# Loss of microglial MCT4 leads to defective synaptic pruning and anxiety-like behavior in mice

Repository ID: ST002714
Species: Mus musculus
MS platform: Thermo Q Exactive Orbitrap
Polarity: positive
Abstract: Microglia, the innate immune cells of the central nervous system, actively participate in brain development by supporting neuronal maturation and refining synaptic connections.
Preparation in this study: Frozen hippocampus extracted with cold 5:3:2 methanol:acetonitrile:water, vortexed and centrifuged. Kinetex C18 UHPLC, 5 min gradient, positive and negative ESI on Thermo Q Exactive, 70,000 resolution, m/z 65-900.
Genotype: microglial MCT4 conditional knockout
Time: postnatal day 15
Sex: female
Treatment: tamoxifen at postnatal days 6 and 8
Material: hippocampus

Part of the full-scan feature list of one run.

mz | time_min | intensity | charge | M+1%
95.973 | 3.81 | 3.7e5 | - | -
83.517 | 3.81 | 3.6e5 | - | -
176.144 | 3.81 | 3.6e5 | - | -
288.641 | 3.81 | 3.4e5 | - | -
123.545 | 3.81 | 3.3e5 | - | -
392.259 | 3.81 | 3.3e5 | - | -
423.740 | 3.81 | 3.2e5 | 2 | 46
242.022 | 3.81 | 3.1e5 | - | -
197.001 | 3.81 | 3.0e5 | - | -
341.924 | 3.81 | 3.0e5 | - | -
296.971 | 3.81 | 3.0e5 | - | -
145.980 | 3.81 | 2.8e5 | - | -
100.957 | 3.81 | 2.6e5 | - | -
69.495 | 3.81 | 2.4e5 | - | -
212.032 | 3.81 | 2.3e5 | - | -
92.503 | 3.81 | 2.2e5 | - | -
117.028 | 3.81 | 2.1e5 | - | -
73.532 | 3.81 | 2.1e5 | - | -
189.489 | 3.81 | 2.1e5 | - | -
168.010 | 3.81 | 2.0e5 | - | -
168.994 | 3.81 | 1.9e5 | - | -
130.037 | 3.81 | 1.7e5 | - | -
143.997 | 3.81 | 1.4e5 | - | -
103.037 | 3.81 | 4.3e5 | - | -
112.956 | 3.81 | 2.1e5 | - | -
142.959 | 3.81 | 1.9e5 | - | -
115.016 | 3.82 | 4.8e5 | - | -
175.492 | 3.82 | 4.5e5 | - | -
385.754 | 3.82 | 3.4e5 | 2 | 55
190.979 | 3.82 | 5.0e5 | - | -
163.491 | 3.82 | 4.1e5 | - | -
70.013 | 3.82 | 3.6e5 | - | -
106.029 | 3.82 | 2.9e5 | - | -
83.517 | 3.82 | 2.8e5 | - | -
277.860 | 3.82 | 2.6e5 | - | -
316.891 | 3.82 | 2.5e5 | - | -
89.003 | 3.82 | 2.2e5 | - | -
89.011 | 3.82 | 2.1e5 | - | -
162.984 | 3.82 | 2.0e5 | - | -
425.279 | 3.82 | 1.7e5 | - | -
401.727 | 3.82 | 1.7e5 | - | -
134.032 | 3.82 | 1.2e5 | - | -
165.983 | 3.83 | 5.5e5 | - | -
140.952 | 3.83 | 4.2e5 | - | -
299.633 | 3.83 | 3.2e5 | - | -
100.510 | 3.83 | 2.6e5 | - | -
113.036 | 3.83 | 2.4e5 | - | -
290.610 | 3.83 | 2.4e5 | - | -
126.006 | 3.83 | 1.8e5 | - | -
69.495 | 3.83 | 1.3e5 | - | -
412.777 | 3.83 | 1.1e5 | - | -
302.914 | 3.84 | 4.4e5 | - | -
116.015 | 3.84 | 3.3e5 | - | -
193.504 | 3.84 | 2.7e5 | - | -
161.495 | 3.84 | 2.2e5 | - | -
67.996 | 3.84 | 1.9e5 | - | -
131.022 | 3.84 | 1.7e5 | - | -
98.016 | 3.84 | 1.2e5 | - | -
91.505 | 3.84 | 6.6e5 | - | -
166.991 | 3.84 | 4.7e5 | - | -
72.937 | 3.84 | 4.6e5 | - | -
104.532 | 3.84 | 4.1e5 | - | -
192.022 | 3.84 | 3.2e5 | - | -
192.977 | 3.84 | 2.5e5 | - | -
275.938 | 3.84 | 2.4e5 | - | -
125.530 | 3.84 | 2.3e5 | - | -
176.953 | 3.84 | 1.7e5 | - | -
202.510 | 3.84 | 1.6e5 | - | -
133.927 | 3.84 | 1.4e5 | - | -
80.050 | 3.84 | 1.2e5 | - | -
173.957 | 3.84 | 1.1e5 | - | -
184.037 | 3.84 | 9.7e4 | - | -
170.961 | 3.85 | 4.6e5 | - | -
150.996 | 3.85 | 4.5e5 | - | -
133.993 | 3.85 | 3.3e5 | - | -
217.979 | 3.85 | 2.4e5 | - | -
496.340 | 3.85 | 1.8e5 | - | -
296.648 | 3.85 | 1.7e5 | - | -
124.956 | 3.85 | 4.2e5 | - | -
157.994 | 3.85 | 2.6e5 | - | -
137.038 | 3.85 | 2.1e5 | - | -
237.020 | 3.85 | 2.1e5 | - | -
198.011 | 3.85 | 1.7e5 | - | -
196.994 | 3.85 | 1.4e5 | - | -
310.855 | 3.85 | 1.2e5 | - | -
116.107 | 3.85 | 1.1e5 | - | -
159.989 | 3.85 | 8.3e4 | - | -
211.988 | 3.86 | 4.7e5 | - | -
247.943 | 3.86 | 4.4e5 | - | -
131.930 | 3.86 | 4.3e5 | - | -
81.045 | 3.86 | 3.1e5 | - | -
173.960 | 3.86 | 2.5e5 | - | -
308.858 | 3.86 | 1.9e5 | - | -
304.911 | 3.86 | 1.5e5 | - | -
191.015 | 3.86 | 1.5e5 | - | -
354.932 | 3.86 | 1.3e5 | - | -
107.518 | 3.86 | 1.3e5 | - | -
212.986 | 3.86 | 1.2e5 | - | -
114.961 | 3.86 | 1.0e5 | - | -
249.938 | 3.86 | 9.7e4 | - | -
